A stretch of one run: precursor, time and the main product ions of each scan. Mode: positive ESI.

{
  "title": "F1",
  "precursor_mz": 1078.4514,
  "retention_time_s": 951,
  "data": [[1078.4486, 90], [1078.9506, 100]]
}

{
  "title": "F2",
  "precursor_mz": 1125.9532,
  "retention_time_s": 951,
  "data": [[155.0705, 8], [241.1075, 4], [953.8743, 2], [1082.9343, 3], [1089.9417, 3], [1122.4486, 4], [1122.9539, 7], [1123.4446, 7], [1123.9392, 7], [1124.4417, 5], [1125.9512, 100]]
}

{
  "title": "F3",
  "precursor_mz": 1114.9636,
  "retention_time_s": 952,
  "data": [[155.0693, 1], [1114.9608, 100]]
}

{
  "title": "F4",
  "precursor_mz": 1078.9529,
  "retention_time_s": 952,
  "data": [[155.0704, 1], [1078.9506, 100]]
}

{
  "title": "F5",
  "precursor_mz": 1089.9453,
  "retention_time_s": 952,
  "data": [[155.0697, 15], [241.1069, 6], [1086.9309, 4], [1087.4408, 5], [1087.9349, 5], [1089.9421, 100]]
}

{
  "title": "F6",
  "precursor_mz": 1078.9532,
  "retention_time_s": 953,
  "data": [[155.0695, 1], [1078.9513, 100]]
}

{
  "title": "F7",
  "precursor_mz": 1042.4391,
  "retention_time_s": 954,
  "data": [[1042.4391, 100]]
}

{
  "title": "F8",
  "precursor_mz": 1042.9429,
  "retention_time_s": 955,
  "data": [[1042.4393, 92], [1042.9401, 100], [1043.4421, 62]]
}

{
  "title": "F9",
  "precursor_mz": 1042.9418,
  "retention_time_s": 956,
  "data": [[1042.4395, 88], [1042.9419, 100]]
}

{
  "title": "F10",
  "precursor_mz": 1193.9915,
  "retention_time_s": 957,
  "data": [[1193.4904, 83], [1193.9924, 100]]
}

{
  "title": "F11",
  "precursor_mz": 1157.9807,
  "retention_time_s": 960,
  "data": [[1157.4784, 82], [1157.9801, 100]]
}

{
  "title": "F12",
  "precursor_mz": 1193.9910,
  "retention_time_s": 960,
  "data": [[1193.4869, 79], [1193.9900, 100], [1194.4910, 70]]
}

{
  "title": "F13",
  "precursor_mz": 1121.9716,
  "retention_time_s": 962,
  "data": [[1121.4683, 90], [1121.9691, 100], [1122.4714, 67]]
}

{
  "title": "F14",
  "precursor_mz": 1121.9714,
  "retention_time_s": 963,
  "data": [[155.0704, 1], [1121.9695, 100]]
}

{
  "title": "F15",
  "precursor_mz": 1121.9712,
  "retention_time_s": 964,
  "data": [[1121.4669, 87], [1121.9677, 100], [1122.4696, 68]]
}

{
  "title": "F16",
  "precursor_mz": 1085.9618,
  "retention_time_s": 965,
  "data": [[155.0692, 1], [1085.9581, 100]]
}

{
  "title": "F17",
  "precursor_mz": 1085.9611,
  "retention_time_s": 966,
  "data": [[155.0697, 1], [1085.9601, 100]]
}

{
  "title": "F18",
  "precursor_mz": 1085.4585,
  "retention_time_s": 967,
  "data": [[1085.4581, 100]]
}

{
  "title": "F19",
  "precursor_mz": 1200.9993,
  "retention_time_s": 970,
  "data": [[1200.4962, 81], [1200.9977, 100]]
}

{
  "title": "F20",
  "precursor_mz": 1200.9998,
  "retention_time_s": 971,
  "data": [[1200.4956, 80], [1200.9968, 100], [1201.4996, 69]]
}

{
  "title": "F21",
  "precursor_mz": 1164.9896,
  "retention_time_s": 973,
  "data": [[1162.4833, 1], [1164.9852, 100]]
}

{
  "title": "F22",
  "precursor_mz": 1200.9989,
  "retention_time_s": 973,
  "data": [[1200.4952, 81], [1200.9978, 100], [1201.4987, 73]]
}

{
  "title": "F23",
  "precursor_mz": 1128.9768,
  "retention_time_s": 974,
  "data": [[1128.4742, 82], [1128.9764, 100], [1129.4768, 65]]
}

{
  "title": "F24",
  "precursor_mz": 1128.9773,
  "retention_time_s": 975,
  "data": [[1128.4744, 86], [1128.9763, 100]]
}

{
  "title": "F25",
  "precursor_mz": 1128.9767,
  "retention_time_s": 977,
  "data": [[1128.4753, 82], [1128.9769, 100]]
}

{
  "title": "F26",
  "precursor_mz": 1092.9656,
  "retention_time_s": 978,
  "data": [[1092.4631, 91], [1092.9675, 100]]
}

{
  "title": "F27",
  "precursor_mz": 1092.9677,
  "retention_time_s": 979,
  "data": [[1092.4648, 84], [1092.9677, 100], [1093.4673, 64]]
}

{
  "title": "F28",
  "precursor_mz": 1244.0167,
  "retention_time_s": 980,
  "data": [[1243.5155, 80], [1244.0188, 100]]
}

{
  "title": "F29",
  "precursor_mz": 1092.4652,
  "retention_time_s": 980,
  "data": [[1092.4679, 100]]
}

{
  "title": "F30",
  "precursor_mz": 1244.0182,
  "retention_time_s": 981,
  "data": [[1243.5168, 76], [1244.0187, 100]]
}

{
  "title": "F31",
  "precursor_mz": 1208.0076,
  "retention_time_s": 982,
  "data": [[1207.5063, 84], [1208.0079, 100]]
}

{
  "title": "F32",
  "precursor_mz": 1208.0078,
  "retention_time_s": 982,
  "data": [[1207.5050, 77], [1208.0074, 100]]
}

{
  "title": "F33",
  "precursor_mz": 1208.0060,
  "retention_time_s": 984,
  "data": [[1207.5045, 79], [1208.0060, 100], [1208.5060, 70]]
}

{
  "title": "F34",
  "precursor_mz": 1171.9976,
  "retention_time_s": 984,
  "data": [[1171.4934, 89], [1171.9952, 100], [1172.4966, 70]]
}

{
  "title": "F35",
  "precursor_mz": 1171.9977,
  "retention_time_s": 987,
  "data": [[1171.4954, 85], [1171.9968, 100], [1172.4965, 67]]
}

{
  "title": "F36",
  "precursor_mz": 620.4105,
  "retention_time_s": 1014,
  "data": [[540.0074, 5], [620.4088, 100]]
}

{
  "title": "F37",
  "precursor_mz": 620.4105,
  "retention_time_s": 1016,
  "data": [[540.0045, 4], [620.4100, 100]]
}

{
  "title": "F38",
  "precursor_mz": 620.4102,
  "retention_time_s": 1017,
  "data": [[620.4089, 100], [620.9096, 60]]
}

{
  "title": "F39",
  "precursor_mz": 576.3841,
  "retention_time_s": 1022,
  "data": [[576.3835, 100]]
}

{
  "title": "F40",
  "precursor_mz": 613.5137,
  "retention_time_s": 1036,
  "data": [[329.2433, 100], [330.2465, 19]]
}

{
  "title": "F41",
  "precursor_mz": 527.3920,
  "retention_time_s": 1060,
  "data": [[243.1195, 5], [525.2883, 34], [527.3931, 100]]
}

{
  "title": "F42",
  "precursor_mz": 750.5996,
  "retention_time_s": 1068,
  "data": [[301.1412, 12], [413.2659, 100], [414.2691, 23], [415.2738, 3]]
}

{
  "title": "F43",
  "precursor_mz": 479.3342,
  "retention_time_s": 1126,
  "data": [[223.0941, 7], [479.3342, 100]]
}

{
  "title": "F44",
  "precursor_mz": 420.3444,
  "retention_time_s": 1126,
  "data": [[114.0913, 4], [122.0573, 14], [149.0232, 13], [420.3443, 100]]
}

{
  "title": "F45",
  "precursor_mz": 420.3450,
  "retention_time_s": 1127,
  "data": [[114.0908, 7], [122.0571, 24], [127.1476, 4], [149.0228, 18], [420.3438, 100]]
}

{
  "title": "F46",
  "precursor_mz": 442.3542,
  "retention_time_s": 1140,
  "data": [[91.0541, 100], [92.0576, 7], [350.2919, 11], [442.3545, 45]]
}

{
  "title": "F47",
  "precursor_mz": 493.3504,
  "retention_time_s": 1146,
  "data": [[237.1107, 3], [405.3265, 16], [406.3303, 7], [433.3217, 5], [493.3496, 100]]
}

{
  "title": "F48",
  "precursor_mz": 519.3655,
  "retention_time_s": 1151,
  "data": [[237.1088, 6], [519.3666, 100]]
}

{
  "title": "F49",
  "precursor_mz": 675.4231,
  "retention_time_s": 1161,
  "data": [[200.9512, 5], [675.4223, 100]]
}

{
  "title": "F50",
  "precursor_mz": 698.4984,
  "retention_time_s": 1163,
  "data": [[111.0442, 3], [119.0854, 100], [120.0889, 9], [129.0549, 6], [135.0805, 5], [653.4406, 11], [654.4397, 4], [698.4927, 37]]
}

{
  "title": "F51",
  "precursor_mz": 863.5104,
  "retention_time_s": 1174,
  "data": [[195.0626, 4], [281.1002, 9], [295.1153, 7], [309.1334, 3], [323.1451, 11], [367.1393, 3], [409.1838, 19], [410.1869, 3], [477.3202, 4], [495.2201, 13], [563.3586, 5], [581.2585, 6], [649.3929, 4], [863.5116, 100]]
}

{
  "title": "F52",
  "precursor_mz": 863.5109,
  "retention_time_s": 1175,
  "data": [[281.1006, 7], [295.1149, 6], [309.1311, 5], [323.1476, 11], [409.1840, 17], [495.2199, 9], [581.2585, 8], [863.5109, 100]]
}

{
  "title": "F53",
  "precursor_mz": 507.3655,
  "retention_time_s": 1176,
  "data": [[223.0939, 10], [224.0988, 1], [507.3649, 100]]
}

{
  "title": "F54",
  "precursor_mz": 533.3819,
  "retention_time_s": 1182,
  "data": [[223.0948, 10], [533.3807, 100]]
}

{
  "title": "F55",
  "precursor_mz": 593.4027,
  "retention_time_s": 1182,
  "data": [[195.0632, 8], [223.0941, 38], [309.1314, 30], [310.1338, 4], [479.3360, 5], [593.4020, 100]]
}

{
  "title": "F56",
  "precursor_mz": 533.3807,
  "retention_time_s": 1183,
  "data": [[223.0941, 16], [533.3801, 100]]
}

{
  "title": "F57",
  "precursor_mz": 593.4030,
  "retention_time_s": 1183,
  "data": [[195.0625, 7], [223.0940, 33], [224.0986, 4], [309.1301, 26], [310.1362, 5], [479.3354, 4], [593.4001, 100]]
}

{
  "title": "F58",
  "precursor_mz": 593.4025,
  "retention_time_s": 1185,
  "data": [[195.0622, 6], [223.0939, 30], [309.1310, 32], [525.2863, 5], [593.4000, 100]]
}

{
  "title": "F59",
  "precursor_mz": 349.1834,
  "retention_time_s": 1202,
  "data": [[137.1065, 8], [347.3438, 12], [349.1837, 100]]
}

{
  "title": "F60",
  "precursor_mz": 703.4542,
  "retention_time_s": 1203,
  "data": [[226.9524, 3], [703.4529, 100]]
}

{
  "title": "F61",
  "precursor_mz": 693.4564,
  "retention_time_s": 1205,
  "data": [[195.0627, 10], [209.0779, 7], [237.1088, 17], [281.0999, 7], [295.1147, 6], [323.1461, 39], [324.1509, 9], [409.1827, 22], [410.1880, 4], [479.3341, 12], [693.4523, 100]]
}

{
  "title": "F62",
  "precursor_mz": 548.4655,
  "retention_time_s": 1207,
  "data": [[270.2432, 13], [292.2241, 5], [481.2605, 9], [548.4642, 100]]
}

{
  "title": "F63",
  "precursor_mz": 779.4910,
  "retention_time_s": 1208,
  "data": [[195.0628, 18], [237.1097, 23], [281.0995, 36], [295.1146, 20], [323.1463, 100], [324.1499, 16], [367.1360, 11], [409.1830, 89], [410.1865, 17], [479.3343, 28], [495.2199, 48], [496.2243, 11], [565.3714, 27], [779.4899, 45]]
}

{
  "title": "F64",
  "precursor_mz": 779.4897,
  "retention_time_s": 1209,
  "data": [[195.0639, 7], [209.0782, 3], [237.1100, 9], [281.0996, 11], [295.1157, 6], [323.1471, 23], [324.1494, 3], [409.1830, 24], [410.1873, 5], [479.3318, 7], [495.2206, 8], [565.3680, 5], [779.4888, 100]]
}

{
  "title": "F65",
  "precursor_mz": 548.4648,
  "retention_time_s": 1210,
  "data": [[270.2429, 13], [292.2244, 5], [481.2595, 7], [548.4628, 100]]
}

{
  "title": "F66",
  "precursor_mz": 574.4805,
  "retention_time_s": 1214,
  "data": [[270.2429, 11], [292.2239, 7], [572.4207, 5], [574.4784, 100]]
}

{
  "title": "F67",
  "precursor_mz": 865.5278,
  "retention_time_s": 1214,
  "data": [[281.1002, 9], [309.1294, 5], [323.1451, 9], [409.1837, 17], [495.2184, 10], [581.2538, 8], [865.5272, 100]]
}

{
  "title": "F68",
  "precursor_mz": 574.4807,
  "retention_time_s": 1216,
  "data": [[270.2436, 12], [292.2253, 8], [572.4231, 4], [574.4802, 100]]
}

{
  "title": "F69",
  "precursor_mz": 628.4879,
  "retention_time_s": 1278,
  "data": [[560.5000, 100], [561.5040, 34], [562.5044, 5]]
}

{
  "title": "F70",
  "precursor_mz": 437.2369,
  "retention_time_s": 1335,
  "data": [[186.1852, 5], [437.2353, 100]]
}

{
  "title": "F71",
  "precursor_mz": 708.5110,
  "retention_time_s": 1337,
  "data": [[439.2025, 25], [440.2083, 7], [495.2658, 100], [496.2692, 28], [551.3290, 49], [552.3322, 15], [607.3912, 16], [608.3963, 7], [663.4523, 64], [664.4562, 26], [665.4588, 6], [706.1476, 7], [706.4846, 9], [708.5099, 87]]
}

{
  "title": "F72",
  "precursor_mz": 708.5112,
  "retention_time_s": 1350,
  "data": [[439.2046, 25], [440.2058, 6], [495.2657, 99], [496.2690, 31], [497.2725, 4], [551.3292, 49], [552.3297, 18], [607.3909, 17], [608.3952, 7], [663.4517, 66], [664.4554, 29], [665.4584, 7], [706.1454, 4], [708.5097, 100]]
}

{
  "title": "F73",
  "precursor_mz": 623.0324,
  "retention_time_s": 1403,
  "data": [[269.9379, 12], [289.9439, 14], [291.9394, 11], [331.9521, 20], [351.9602, 14], [393.9689, 35], [413.9776, 23], [415.9716, 19], [455.9865, 31], [475.9927, 32], [477.9911, 36], [540.0049, 75], [558.0170, 24], [623.0308, 100]]
}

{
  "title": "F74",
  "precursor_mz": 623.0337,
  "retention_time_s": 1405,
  "data": [[269.9358, 13], [289.9438, 19], [290.9291, 13], [331.9543, 31], [351.9615, 14], [393.9708, 40], [413.9766, 28], [415.9729, 17], [455.9886, 23], [475.9933, 25], [477.9894, 36], [540.0063, 71], [558.0190, 17], [623.0320, 100]]
}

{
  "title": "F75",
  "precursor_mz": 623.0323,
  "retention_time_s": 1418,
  "data": [[125.9917, 12], [269.9369, 12], [289.9465, 17], [331.9558, 26], [351.9602, 19], [393.9710, 44], [413.9796, 17], [415.9710, 16], [455.9876, 22], [475.9913, 24], [477.9904, 35], [540.0064, 77], [558.0168, 29], [623.0303, 100]]
}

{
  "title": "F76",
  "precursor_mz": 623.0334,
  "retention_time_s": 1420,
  "data": [[269.9376, 15], [289.9443, 17], [291.9406, 12], [331.9552, 32], [351.9593, 23], [393.9713, 44], [413.9782, 31], [415.9752, 18], [455.9893, 26], [475.9956, 35], [477.9899, 46], [540.0079, 68], [558.0150, 24], [623.0317, 100]]
}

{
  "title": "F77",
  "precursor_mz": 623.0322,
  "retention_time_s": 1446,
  "data": [[289.9441, 20], [329.9578, 15], [331.9570, 22], [351.9608, 24], [393.9722, 39], [413.9778, 21], [415.9736, 23], [455.9881, 24], [475.9946, 27], [477.9904, 37], [540.0075, 70], [558.0194, 17], [623.0320, 100]]
}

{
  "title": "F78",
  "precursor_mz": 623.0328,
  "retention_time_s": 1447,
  "data": [[125.9917, 27], [331.9542, 27], [393.9703, 47], [413.9760, 23], [455.9865, 24], [475.9915, 31], [477.9889, 39], [540.0049, 76], [558.0173, 32], [623.0312, 100]]
}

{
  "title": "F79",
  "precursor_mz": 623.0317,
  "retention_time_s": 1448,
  "data": [[125.9916, 12], [274.9330, 11], [289.9436, 16], [331.9540, 26], [351.9626, 16], [393.9702, 38], [413.9765, 17], [415.9710, 21], [455.9858, 24], [475.9939, 25], [477.9898, 34], [540.0064, 67], [558.0167, 25], [623.0310, 100]]
}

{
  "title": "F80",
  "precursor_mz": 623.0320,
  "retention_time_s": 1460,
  "data": [[125.9910, 16], [289.9419, 16], [331.9543, 24], [393.9706, 43], [413.9762, 23], [455.9870, 25], [475.9945, 29], [477.9900, 35], [540.0068, 63], [558.0157, 25], [623.0300, 100]]
}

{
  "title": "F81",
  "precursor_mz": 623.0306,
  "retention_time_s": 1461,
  "data": [[331.9561, 26], [393.9693, 48], [413.9747, 36], [455.9850, 22], [475.9959, 32], [477.9879, 40], [540.0071, 78], [558.0168, 26], [623.0309, 100]]
}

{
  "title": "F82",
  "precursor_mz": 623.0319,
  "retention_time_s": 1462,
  "data": [[289.9432, 19], [291.9413, 16], [331.9545, 26], [351.9592, 17], [393.9702, 46], [413.9780, 26], [415.9753, 23], [455.9892, 23], [475.9884, 23], [477.9901, 39], [540.0060, 88], [558.0193, 29], [623.0340, 100]]
}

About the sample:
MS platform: impact II
Run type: blank
Method: positive mode, impact II
Dataset: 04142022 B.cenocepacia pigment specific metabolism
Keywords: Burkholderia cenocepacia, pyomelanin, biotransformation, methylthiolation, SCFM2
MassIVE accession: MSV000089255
